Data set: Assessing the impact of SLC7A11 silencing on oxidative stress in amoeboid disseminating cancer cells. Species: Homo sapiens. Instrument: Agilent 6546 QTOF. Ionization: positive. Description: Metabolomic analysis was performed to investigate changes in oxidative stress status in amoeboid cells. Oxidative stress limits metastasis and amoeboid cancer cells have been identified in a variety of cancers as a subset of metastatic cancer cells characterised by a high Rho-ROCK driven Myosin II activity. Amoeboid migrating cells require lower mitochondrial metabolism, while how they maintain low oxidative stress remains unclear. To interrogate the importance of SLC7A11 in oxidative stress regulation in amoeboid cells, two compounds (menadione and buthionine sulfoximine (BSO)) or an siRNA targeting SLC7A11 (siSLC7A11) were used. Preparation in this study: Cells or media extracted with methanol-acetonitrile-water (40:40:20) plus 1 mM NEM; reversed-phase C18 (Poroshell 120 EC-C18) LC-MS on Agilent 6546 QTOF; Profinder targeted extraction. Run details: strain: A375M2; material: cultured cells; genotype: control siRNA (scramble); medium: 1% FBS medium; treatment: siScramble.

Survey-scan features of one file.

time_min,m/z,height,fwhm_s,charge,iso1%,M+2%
9.28,339.085,7.3e3,8,-,-,-
9.28,472.157,6.7e3,5,-,-,-
9.28,361.967,6.3e3,12,-,-,-
9.28,521.037,6.2e3,4,-,-,-
9.28,344.041,5.6e3,12,-,-,-
9.28,299.996,5.2e3,13,-,-,-
9.28,513.093,5.1e3,12,-,-,-
9.29,182.020,2.2e4,14,-,-,-
9.29,202.923,1.9e4,20,-,-,-
9.29,407.955,1.6e4,13,-,-,-
9.29,681.169,1.5e4,5,-,-,-
9.29,351.091,1.3e4,6,-,-,-
9.29,456.825,1.0e4,54,-,-,-
9.29,282.083,9.2e3,11,-,-,-
9.29,668.046,8.6e3,11,-,-,-
9.29,677.129,8.5e3,13,-,-,-
9.29,112.978,7.8e3,15,-,-,-
9.29,474.118,7.5e3,11,-,-,-
9.29,253.540,7.2e3,10,-,-,-
9.29,333.071,6.6e3,12,-,-,-
9.29,266.104,6.2e3,11,-,-,-
9.29,664.091,5.6e3,4,-,-,-
9.29,516.129,4.7e3,4,-,-,-
9.31,144.073,2.4e4,11,-,-,-
9.31,396.896,1.8e4,13,-,-,-
9.31,418.878,1.6e4,14,-,-,-
9.31,571.884,1.4e4,13,-,-,-
9.31,632.788,1.1e4,11,-,-,-
9.31,846.209,9.0e3,5,-,-,-
9.31,502.035,8.5e3,11,1,39,-
9.31,342.998,8.2e3,13,-,-,-
9.31,1011.248,6.9e3,4,-,-,-
9.31,775.844,6.4e3,12,-,-,-
9.31,487.043,6.3e3,10,-,-,-
9.31,339.964,6.2e3,14,-,-,-
9.31,956.855,5.8e3,10,-,-,-
9.31,381.942,5.6e3,15,-,-,-
9.31,722.928,5.5e3,11,-,-,-
9.31,764.916,5.1e3,14,-,-,-
9.31,360.496,4.9e3,11,-,-,-
9.33,714.942,2.3e4,11,1,18,-
9.33,452.149,1.8e4,11,1,37,-
9.33,610.806,1.2e4,11,-,-,-
9.33,491.098,8.3e3,11,-,-,-
9.33,420.855,7.9e3,13,-,-,-
9.33,409.182,6.9e3,6,-,-,-
9.33,192.032,6.7e3,11,-,-,-
9.33,341.041,6.4e3,10,-,-,-
9.33,654.771,6.2e3,8,-,-,-
9.33,738.031,6.0e3,11,-,-,-
9.33,359.978,5.9e3,12,-,-,-
9.33,722.935,5.8e3,10,-,-,-
9.33,364.980,5.8e3,13,-,-,-
9.33,594.837,5.7e3,22,1,45,-
9.33,808.749,5.7e3,11,-,-,-
9.33,830.729,5.1e3,11,-,-,-
9.33,813.791,4.8e3,12,-,-,-
9.33,912.876,4.6e3,9,-,-,-
9.33,594.845,4.6e3,14,1,56,-
9.34,331.085,2.3e4,12,-,-,-
9.34,682.036,2.3e4,11,1,34,13
9.34,1013.226,1.2e4,6,1,58,-
9.34,534.081,1.1e4,7,1,29,-
9.34,769.826,9.5e3,10,-,-,-
9.34,720.947,8.4e3,11,1,25,59
9.34,934.862,6.6e3,10,-,-,-
9.34,791.809,6.6e3,11,-,-,-
9.34,824.716,5.9e3,10,-,-,-
9.34,698.965,5.8e3,10,-,-,-
9.34,616.822,5.5e3,15,-,-,-
9.34,609.832,5.3e3,15,-,-,-
9.34,752.896,5.3e3,13,1,46,-
9.34,492.095,5.1e3,10,-,-,-
9.34,934.878,4.9e3,7,-,-,-
9.34,1178.266,4.7e3,4,-,-,-
9.34,912.888,4.5e3,12,-,-,-
9.36,369.041,1.5e4,9,-,-,-
9.36,533.938,1.4e4,13,-,-,-
9.36,699.121,1.2e4,6,1,35,-
9.36,531.007,9.5e3,10,-,-,-
9.36,599.387,9.3e3,8,1,42,-
9.36,593.865,7.5e3,16,-,-,-
9.36,752.887,6.9e3,13,1,35,-
9.36,956.843,6.7e3,10,-,-,-
9.36,189.041,6.4e3,12,-,-,-
9.36,654.767,6.3e3,12,-,-,-
9.36,380.945,5.1e3,10,-,-,-
9.36,336.054,5.0e3,11,-,-,-
9.36,950.837,4.7e3,8,-,-,-
9.36,1011.734,4.6e3,10,-,-,-
9.36,198.961,4.6e3,66,-,-,-
9.36,557.896,4.5e3,13,-,-,-
9.38,577.900,2.3e4,13,1,12,-
9.38,127.065,2.3e4,13,-,-,-
9.38,327.073,2.2e4,11,1,16,15
9.38,365.968,2.2e4,12,1,12,-
9.38,329.062,2.2e4,11,1,26,-
9.38,265.102,1.7e4,13,-,-,-
9.38,599.882,1.5e4,12,-,-,-
9.38,736.921,1.4e4,12,1,20,-
9.38,572.994,1.1e4,12,-,-,-
9.38,524.005,8.3e3,12,-,-,-
9.38,753.864,7.5e3,12,-,-,-
9.38,524.995,7.4e3,12,1,30,-
9.38,758.903,7.2e3,13,-,-,-
9.38,539.980,6.5e3,11,1,37,-
9.38,155.154,6.1e3,10,-,-,-
9.38,150.075,5.7e3,11,-,-,-
9.38,797.823,5.6e3,11,-,-,-
9.38,742.932,5.6e3,11,-,-,-
9.38,710.023,4.9e3,10,-,-,-
9.38,454.147,4.8e3,9,-,-,-
9.38,655.135,4.7e3,11,-,-,-
9.38,605.898,4.7e3,13,-,-,-
9.39,401.938,2.2e4,15,1,14,-
9.39,544.994,2.1e4,13,1,19,-
9.39,363.991,2.0e4,12,-,-,-
9.39,496.113,1.6e4,12,1,45,-
9.39,566.977,1.5e4,14,1,25,-
9.39,316.210,1.1e4,5,-,-,-
9.39,661.152,1.0e4,11,1,33,25
9.39,124.060,9.5e3,14,-,-,-
9.39,786.901,8.2e3,12,-,-,-
9.39,621.864,8.2e3,13,-,-,-
9.39,560.960,8.1e3,13,-,-,-
9.39,142.015,7.6e3,13,-,-,-
9.39,704.012,7.6e3,13,1,34,-
9.39,725.997,7.3e3,13,-,-,-
9.39,551.000,7.0e3,12,-,-,-
9.39,732.014,6.8e3,13,-,-,-
9.39,507.075,6.6e3,11,-,-,-
9.39,524.017,6.0e3,5,-,-,-
9.39,780.886,5.7e3,13,-,-,-
9.39,676.751,5.4e3,12,-,-,-
9.39,819.811,4.9e3,9,-,-,-
9.39,462.840,4.9e3,49,-,-,-
9.39,361.945,4.8e3,13,-,-,-
9.39,303.060,4.5e3,12,-,-,-
9.41,512.090,1.6e4,13,-,-,-
9.41,100.027,1.6e4,14,-,-,-
9.41,275.144,7.9e3,4,-,-,-
9.41,124.042,5.6e3,15,-,-,-
9.41,671.113,5.0e3,12,-,-,-
9.43,114.091,1.9e4,9,-,-,-
9.43,399.125,7.6e3,5,-,-,-
9.44,212.039,7.3e3,4,-,-,-
9.44,377.143,6.1e3,6,-,-,-
9.46,187.096,5.6e3,5,-,-,-
9.48,588.822,9.2e3,75,-,-,-
9.49,196.916,1.1e4,6,-,-,-
9.49,315.012,6.3e3,4,-,-,-
9.51,251.101,1.8e4,6,-,-,-
9.51,107.048,1.5e4,6,1,16,-
9.51,123.044,1.1e4,5,-,-,-
9.51,521.037,8.3e3,5,-,-,-
9.51,525.193,7.4e3,4,-,-,-
9.51,351.091,6.9e3,5,-,-,-
9.51,119.049,6.8e3,4,-,-,-
9.51,604.792,6.0e3,10,-,-,-
9.53,165.054,1.6e4,5,-,-,-
9.53,249.156,1.1e4,21,1,25,-
9.53,359.762,1.1e4,6,-,-,-
9.53,134.059,7.4e3,5,-,-,-
9.53,718.515,4.9e3,4,-,-,-
9.53,120.044,4.5e3,4,-,-,-
9.54,370.159,9.6e3,6,1,30,-
9.54,453.208,5.4e3,4,-,-,-
9.56,432.278,1.5e4,5,1,27,-
9.56,195.111,1.2e4,6,-,-,-
9.56,756.120,1.0e4,12,-,-,-
9.56,287.096,8.4e3,5,-,-,-
9.56,155.117,7.1e3,4,-,-,-
9.56,320.120,6.6e3,5,-,-,-
9.56,992.015,5.7e3,14,-,-,-
9.56,169.133,5.5e3,5,-,-,-
9.56,415.252,5.4e3,4,-,-,-
9.58,180.071,1.1e4,34,-,-,-
9.58,181.065,9.1e3,32,-,-,-
9.58,618.112,7.5e3,12,-,-,-
9.58,143.080,5.5e3,9,-,-,-
9.58,247.105,5.5e3,5,-,-,-
9.58,457.041,5.3e3,5,-,-,-
9.59,267.078,1.8e4,12,1,22,-
9.59,794.073,1.6e4,12,1,30,20
9.59,970.037,1.2e4,13,1,29,32
9.59,133.031,1.1e4,5,-,-,-
9.59,227.101,7.0e3,6,-,-,-
9.59,396.899,5.1e3,7,-,-,-
9.59,317.542,4.7e3,12,-,-,-
9.61,778.107,1.6e4,13,1,30,17
9.61,297.086,8.8e3,5,-,-,-
9.61,810.039,8.4e3,13,1,35,-
9.61,992.003,5.0e3,7,1,42,-
9.61,795.066,4.7e3,13,1,70,64
9.63,602.146,2.2e4,13,1,37,14
9.63,370.104,2.2e4,12,1,23,-
9.63,340.258,1.8e4,6,1,30,-
9.63,209.091,1.4e4,11,-,-,-
9.63,948.055,1.3e4,12,1,35,18
9.63,255.096,1.2e4,13,-,-,-
